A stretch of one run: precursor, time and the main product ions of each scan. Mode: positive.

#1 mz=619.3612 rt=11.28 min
| m/z (Th) | Intensity % |
| :-: | :-: |
| 540.0115 | 100 |
| 619.3643 | 85 |
| 393.9718 | 44 |
| 477.9827 | 40 |
| 558.0126 | 40 |
| 371.9687 | 38 |
| 156.1560 | 38 |
| 206.8873 | 37 |
| 123.9927 | 35 |
| 269.8386 | 35 |
| 373.9740 | 34 |
| 573.5051 | 34 |
| 475.9903 | 34 |
| 248.9769 | 33 |
| 478.9816 | 33 |
| 217.0922 | 33 |
| 244.9376 | 33 |
| 262.2546 | 33 |

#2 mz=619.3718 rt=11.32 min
| m/z (Th) | Intensity % |
| :-: | :-: |
| 540.0086 | 100 |
| 619.3694 | 80 |
| 475.9906 | 48 |
| 541.0114 | 27 |
| 573.3837 | 26 |
| 133.0819 | 26 |
| 331.9528 | 25 |
| 540.1047 | 25 |
| 138.1352 | 25 |
| 616.5677 | 24 |
| 558.0112 | 23 |
| 150.9766 | 23 |
| 264.2596 | 23 |
| 371.2625 | 22 |
| 311.1787 | 21 |
| 205.0885 | 21 |
| 159.0621 | 20 |
| 371.1936 | 20 |

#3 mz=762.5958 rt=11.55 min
| m/z (Th) | Intensity % |
| :-: | :-: |
| 184.0724 | 100 |
| 650.4745 | 16 |
| 454.0463 | 16 |
| 343.7970 | 15 |
| 158.9690 | 13 |
| 177.1199 | 13 |
| 361.2033 | 13 |
| 273.1220 | 13 |
| 510.9180 | 13 |
| 563.1437 | 13 |
| 662.6010 | 13 |
| 697.6442 | 13 |
| 159.0944 | 12 |
| 759.0052 | 12 |
| 477.8427 | 12 |
| 545.8289 | 12 |
| 175.2017 | 12 |
| 313.1977 | 12 |

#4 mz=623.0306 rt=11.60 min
| m/z (Th) | Intensity % |
| :-: | :-: |
| 623.0359 | 100 |
| 415.9677 | 51 |
| 475.9901 | 45 |
| 558.0153 | 40 |
| 540.0082 | 34 |
| 620.3904 | 33 |
| 393.9616 | 31 |
| 619.3705 | 30 |
| 116.0662 | 27 |
| 366.2974 | 26 |
| 331.9485 | 24 |
| 226.9526 | 24 |
| 115.0861 | 23 |
| 226.9808 | 23 |
| 477.9880 | 23 |
| 387.2285 | 23 |
| 279.6912 | 22 |
| 482.4100 | 21 |

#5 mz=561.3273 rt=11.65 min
| m/z (Th) | Intensity % |
| :-: | :-: |
| 559.3824 | 100 |
| 561.3287 | 66 |
| 559.5154 | 32 |
| 184.8884 | 26 |
| 553.6436 | 20 |
| 258.9370 | 20 |
| 361.1530 | 20 |
| 162.9922 | 19 |
| 282.2911 | 19 |
| 116.0299 | 19 |
| 515.3237 | 18 |
| 516.3227 | 17 |
| 500.3581 | 17 |
| 299.3202 | 16 |
| 539.5568 | 16 |
| 357.1108 | 16 |
| 225.8790 | 15 |
| 259.1321 | 15 |

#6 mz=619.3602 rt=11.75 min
| m/z (Th) | Intensity % |
| :-: | :-: |
| 619.3600 | 100 |
| 540.0027 | 91 |
| 558.0154 | 54 |
| 559.0135 | 49 |
| 478.0816 | 45 |
| 413.9697 | 42 |
| 616.5710 | 40 |
| 455.9860 | 39 |
| 393.9619 | 37 |
| 91.9159 | 37 |
| 474.9702 | 37 |
| 227.0443 | 36 |
| 475.9960 | 35 |
| 573.3680 | 35 |
| 477.9852 | 35 |
| 208.8871 | 33 |
| 264.2662 | 33 |
| 352.9322 | 31 |

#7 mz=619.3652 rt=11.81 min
| m/z (Th) | Intensity % |
| :-: | :-: |
| 619.3671 | 100 |
| 558.0213 | 82 |
| 477.9852 | 71 |
| 415.9655 | 56 |
| 540.0023 | 47 |
| 243.1740 | 46 |
| 361.2813 | 45 |
| 107.0706 | 44 |
| 617.4732 | 43 |
| 291.9442 | 43 |
| 540.0876 | 43 |
| 158.9659 | 41 |
| 494.0678 | 41 |
| 332.9610 | 40 |
| 393.9771 | 40 |
| 615.5679 | 40 |
| 262.2550 | 38 |
| 309.2547 | 37 |

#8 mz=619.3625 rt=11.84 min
| m/z (Th) | Intensity % |
| :-: | :-: |
| 619.3630 | 100 |
| 540.0038 | 63 |
| 475.9858 | 45 |
| 477.9890 | 32 |
| 541.0085 | 29 |
| 207.0330 | 29 |
| 90.9771 | 27 |
| 250.7144 | 27 |
| 282.2966 | 27 |
| 218.9177 | 27 |
| 345.1307 | 27 |
| 560.7230 | 26 |
| 558.0053 | 26 |
| 616.0156 | 25 |
| 135.1204 | 25 |
| 472.0433 | 24 |
| 337.9630 | 24 |
| 355.9350 | 23 |

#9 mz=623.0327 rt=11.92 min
| m/z (Th) | Intensity % |
| :-: | :-: |
| 623.0259 | 100 |
| 540.0030 | 71 |
| 541.0019 | 51 |
| 115.0843 | 44 |
| 393.9636 | 41 |
| 455.9830 | 36 |
| 365.3154 | 28 |
| 383.3329 | 27 |
| 619.3682 | 27 |
| 331.9646 | 25 |
| 574.3571 | 25 |
| 477.9904 | 23 |
| 59.0306 | 22 |
| 620.3708 | 22 |
| 511.8860 | 22 |
| 366.3424 | 21 |
| 233.0390 | 20 |
| 434.1956 | 20 |

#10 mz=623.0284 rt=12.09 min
| m/z (Th) | Intensity % |
| :-: | :-: |
| 623.0309 | 100 |
| 620.3699 | 62 |
| 216.9204 | 50 |
| 365.3151 | 44 |
| 383.3453 | 43 |
| 311.9865 | 36 |
| 312.3517 | 36 |
| 264.2669 | 34 |
| 115.0831 | 33 |
| 167.1153 | 33 |
| 540.0052 | 33 |
| 305.9311 | 32 |
| 99.0794 | 31 |
| 188.0338 | 31 |
| 117.0682 | 30 |
| 200.1180 | 30 |
| 607.5283 | 30 |
| 270.9201 | 29 |

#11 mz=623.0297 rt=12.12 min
| m/z (Th) | Intensity % |
| :-: | :-: |
| 558.0062 | 100 |
| 540.0083 | 71 |
| 477.9829 | 56 |
| 623.0365 | 52 |
| 541.0101 | 47 |
| 620.3746 | 47 |
| 115.0820 | 46 |
| 289.9459 | 40 |
| 383.3220 | 38 |
| 476.0080 | 37 |
| 87.0424 | 34 |
| 366.3233 | 34 |
| 268.3120 | 32 |
| 621.3481 | 31 |
| 343.8978 | 29 |
| 200.1742 | 29 |
| 311.9232 | 29 |
| 455.9914 | 28 |

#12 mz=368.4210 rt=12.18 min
| m/z (Th) | Intensity % |
| :-: | :-: |
| 368.4250 | 100 |
| 245.1490 | 14 |
| 81.0636 | 13 |
| 152.0888 | 13 |
| 322.3097 | 12 |
| 324.3344 | 12 |
| 260.1340 | 11 |
| 208.7757 | 11 |
| 267.0764 | 11 |
| 254.1602 | 9 |
| 232.9054 | 9 |
| 339.3311 | 9 |
| 149.1393 | 8 |
| 199.9635 | 8 |
| 271.0938 | 8 |
| 291.1288 | 8 |
| 335.1803 | 8 |
| 135.0765 | 7 |

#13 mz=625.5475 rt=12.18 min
| m/z (Th) | Intensity % |
| :-: | :-: |
| 622.0297 | 100 |
| 623.0355 | 54 |
| 365.3188 | 18 |
| 268.2635 | 17 |
| 401.3269 | 15 |
| 623.9102 | 15 |
| 625.5427 | 15 |
| 622.0992 | 14 |
| 437.1956 | 12 |
| 540.0068 | 12 |
| 216.0797 | 12 |
| 417.1305 | 12 |
| 115.0957 | 12 |
| 357.1323 | 12 |
| 158.9706 | 11 |
| 540.0563 | 11 |
| 540.9831 | 11 |
| 204.9673 | 11 |

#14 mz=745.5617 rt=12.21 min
| m/z (Th) | Intensity % |
| :-: | :-: |
| 745.5523 | 100 |
| 633.4370 | 22 |
| 140.0596 | 17 |
| 135.1719 | 16 |
| 394.7492 | 16 |
| 434.9519 | 16 |
| 228.8981 | 15 |
| 619.5262 | 14 |
| 159.1142 | 14 |
| 443.0112 | 14 |
| 412.9651 | 14 |
| 259.1199 | 13 |
| 226.9683 | 13 |
| 81.0658 | 12 |
| 605.5571 | 12 |
| 659.3395 | 12 |
| 477.2209 | 12 |
| 686.5876 | 12 |

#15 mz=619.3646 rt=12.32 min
| m/z (Th) | Intensity % |
| :-: | :-: |
| 619.3621 | 100 |
| 539.9964 | 99 |
| 558.0255 | 60 |
| 574.3588 | 57 |
| 226.9486 | 39 |
| 455.9825 | 36 |
| 393.9616 | 33 |
| 274.9559 | 31 |
| 416.9548 | 30 |
| 617.5916 | 30 |
| 415.9665 | 29 |
| 541.0020 | 26 |
| 132.9796 | 25 |
| 573.3640 | 25 |
| 245.9364 | 24 |
| 477.9714 | 24 |
| 357.1389 | 24 |
| 475.9836 | 24 |

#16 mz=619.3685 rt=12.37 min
| m/z (Th) | Intensity % |
| :-: | :-: |
| 540.0227 | 100 |
| 477.9826 | 97 |
| 413.9753 | 56 |
| 90.9734 | 48 |
| 573.3671 | 43 |
| 287.9460 | 42 |
| 315.1905 | 41 |
| 158.1547 | 40 |
| 89.0553 | 39 |
| 332.9206 | 39 |
| 214.9972 | 37 |
| 540.9789 | 37 |
| 617.3983 | 37 |
| 317.1558 | 36 |
| 161.0186 | 35 |
| 87.0425 | 34 |
| 236.9979 | 34 |
| 158.9632 | 33 |

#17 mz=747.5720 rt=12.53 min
| m/z (Th) | Intensity % |
| :-: | :-: |
| 747.5688 | 100 |
| 745.5499 | 25 |
| 635.4548 | 19 |
| 133.0925 | 17 |
| 233.9143 | 16 |
| 648.6113 | 16 |
| 480.2339 | 15 |
| 551.3303 | 15 |
| 372.2454 | 14 |
| 606.2864 | 14 |
| 701.4641 | 14 |
| 723.6018 | 14 |
| 200.9575 | 14 |
| 679.4785 | 14 |
| 277.9618 | 14 |
| 280.9627 | 14 |
| 675.6183 | 14 |
| 184.0701 | 13 |

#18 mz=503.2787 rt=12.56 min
| m/z (Th) | Intensity % |
| :-: | :-: |
| 503.2773 | 100 |
| 411.2726 | 26 |
| 345.2084 | 22 |
| 369.0836 | 20 |
| 191.0254 | 19 |
| 213.1183 | 19 |
| 409.9070 | 19 |
| 216.9136 | 19 |
| 501.4561 | 19 |
| 367.1079 | 18 |
| 161.0200 | 18 |
| 250.9853 | 17 |
| 301.1728 | 16 |
| 228.9122 | 16 |
| 278.9101 | 15 |
| 457.2659 | 14 |
| 501.3967 | 14 |
| 258.0991 | 14 |

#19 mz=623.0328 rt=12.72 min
| m/z (Th) | Intensity % |
| :-: | :-: |
| 540.0087 | 100 |
| 623.0330 | 93 |
| 365.3090 | 86 |
| 619.3885 | 53 |
| 621.4088 | 49 |
| 475.9941 | 46 |
| 357.3187 | 43 |
| 159.0861 | 41 |
| 477.9875 | 40 |
| 415.9870 | 39 |
| 457.1417 | 38 |
| 226.9534 | 38 |
| 551.8295 | 38 |
| 338.3253 | 37 |
| 116.0855 | 37 |
| 166.9539 | 36 |
| 140.9593 | 34 |
| 515.3062 | 33 |

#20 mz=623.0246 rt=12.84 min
| m/z (Th) | Intensity % |
| :-: | :-: |
| 623.0300 | 100 |
| 620.3774 | 39 |
| 619.3607 | 33 |
| 286.0325 | 29 |
| 383.3207 | 27 |
| 430.9287 | 27 |
| 294.2743 | 26 |
| 366.3103 | 25 |
| 540.0076 | 25 |
| 520.0084 | 23 |
| 365.3799 | 23 |
| 216.0882 | 22 |
| 403.3680 | 22 |
| 615.3487 | 22 |
| 185.1201 | 22 |
| 420.9510 | 22 |
| 107.9689 | 21 |
| 367.3318 | 21 |

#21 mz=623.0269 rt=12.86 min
| m/z (Th) | Intensity % |
| :-: | :-: |
| 623.0282 | 100 |
| 540.0048 | 71 |
| 477.9823 | 59 |
| 353.9603 | 56 |
| 620.3745 | 55 |
| 619.3627 | 51 |
| 558.0156 | 46 |
| 393.9614 | 41 |
| 621.3731 | 37 |
| 232.9271 | 33 |
| 115.0851 | 31 |
| 243.2265 | 29 |
| 288.9321 | 29 |
| 264.2674 | 28 |
| 320.9982 | 28 |
| 331.9502 | 28 |
| 116.0705 | 27 |
| 341.3194 | 27 |

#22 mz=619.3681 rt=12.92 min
| m/z (Th) | Intensity % |
| :-: | :-: |
| 619.3635 | 100 |
| 540.0061 | 62 |
| 616.5750 | 37 |
| 558.0137 | 31 |
| 393.9584 | 26 |
| 415.9612 | 24 |
| 107.9630 | 24 |
| 572.3255 | 23 |
| 466.4545 | 23 |
| 288.0677 | 22 |
| 309.9400 | 22 |
| 190.9678 | 21 |
| 350.8084 | 20 |
| 441.0537 | 20 |
| 612.2084 | 20 |
| 175.9464 | 20 |
| 381.1499 | 20 |
| 125.9886 | 19 |

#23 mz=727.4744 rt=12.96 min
| m/z (Th) | Intensity % |
| :-: | :-: |
| 685.4335 | 100 |
| 686.4434 | 86 |
| 687.4379 | 22 |
| 660.5853 | 19 |
| 703.4230 | 9 |
| 725.5532 | 9 |
| 688.4498 | 8 |
| 591.4955 | 8 |
| 661.6055 | 7 |
| 115.0790 | 7 |
| 222.1123 | 7 |
| 429.2812 | 7 |
| 147.0904 | 7 |
| 175.1327 | 7 |
| 533.6807 | 7 |
| 542.4769 | 7 |
| 666.4915 | 7 |
| 205.0987 | 6 |

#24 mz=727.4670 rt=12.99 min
| m/z (Th) | Intensity % |
| :-: | :-: |
| 685.4401 | 100 |
| 686.4389 | 76 |
| 687.4417 | 25 |
| 725.5557 | 21 |
| 727.4674 | 18 |
| 660.6011 | 17 |
| 261.1617 | 15 |
| 313.1509 | 15 |
| 223.1430 | 15 |
| 135.0583 | 14 |
| 725.5054 | 14 |
| 666.4883 | 14 |
| 703.4295 | 14 |
| 232.9030 | 13 |
| 687.5108 | 13 |
| 661.5858 | 12 |
| 663.4637 | 12 |
| 229.1472 | 12 |

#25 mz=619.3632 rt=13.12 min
| m/z (Th) | Intensity % |
| :-: | :-: |
| 539.9964 | 100 |
| 619.3569 | 69 |
| 616.5798 | 44 |
| 477.9769 | 37 |
| 300.9859 | 35 |
| 396.9459 | 35 |
| 475.9915 | 35 |
| 615.5773 | 35 |
| 175.9512 | 31 |
| 559.0035 | 30 |
| 173.1489 | 29 |
| 287.9488 | 29 |
| 541.0129 | 28 |
| 264.2669 | 27 |
| 420.9756 | 27 |
| 340.3495 | 27 |
| 395.9524 | 27 |
| 400.0849 | 27 |

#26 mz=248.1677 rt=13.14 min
| m/z (Th) | Intensity % |
| :-: | :-: |
| 124.0852 | 100 |
| 107.0596 | 29 |
| 125.0892 | 26 |
| 146.0673 | 12 |
| 83.0562 | 11 |
| 165.1104 | 10 |
| 108.0621 | 10 |
| 116.0404 | 9 |
| 163.8297 | 9 |
| 136.0997 | 8 |
| 175.0588 | 7 |
| 110.0780 | 7 |
| 105.0681 | 6 |
| 133.0557 | 5 |
| 161.0806 | 4 |
| 148.0885 | 4 |
| 200.1043 | 4 |

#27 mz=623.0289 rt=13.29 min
| m/z (Th) | Intensity % |
| :-: | :-: |
| 623.0338 | 100 |
| 540.0029 | 60 |
| 477.9892 | 34 |
| 415.9649 | 32 |
| 558.0170 | 26 |
| 475.9902 | 23 |
| 455.9716 | 23 |
| 331.9445 | 22 |
| 541.0007 | 20 |
| 413.9782 | 17 |
| 393.9705 | 15 |
| 248.9740 | 14 |
| 394.0203 | 14 |
| 394.9876 | 12 |
| 620.4234 | 12 |
| 596.9564 | 12 |
| 266.9141 | 12 |
| 228.9958 | 11 |

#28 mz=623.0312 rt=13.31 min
| m/z (Th) | Intensity % |
| :-: | :-: |
| 623.0297 | 100 |
| 540.0086 | 66 |
| 455.9754 | 27 |
| 290.9321 | 25 |
| 477.9909 | 25 |
| 558.0180 | 18 |
| 115.0832 | 18 |
| 456.0083 | 16 |
| 540.9911 | 16 |
| 393.9689 | 15 |
| 542.0100 | 15 |
| 353.9593 | 12 |
| 475.9867 | 11 |
| 101.9908 | 11 |
| 227.2188 | 10 |
| 357.2901 | 10 |
| 298.8896 | 10 |
| 365.3424 | 10 |

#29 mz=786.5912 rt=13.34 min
| m/z (Th) | Intensity % |
| :-: | :-: |
| 184.0715 | 100 |
| 508.8234 | 10 |
| 224.8936 | 9 |
| 371.2290 | 9 |
| 115.9333 | 8 |
| 353.1614 | 8 |
| 185.0746 | 8 |
| 226.9510 | 8 |
| 694.7869 | 8 |
| 720.4810 | 8 |
| 194.9939 | 8 |
| 281.9026 | 8 |
| 519.2073 | 8 |
| 663.7543 | 8 |
| 96.9207 | 8 |
| 302.0150 | 8 |
| 142.9416 | 8 |
| 156.9120 | 8 |

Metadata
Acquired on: maXis
Preparation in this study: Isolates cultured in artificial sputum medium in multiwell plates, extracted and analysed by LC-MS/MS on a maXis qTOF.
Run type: pooled QC
Data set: CF Strains ASM Media
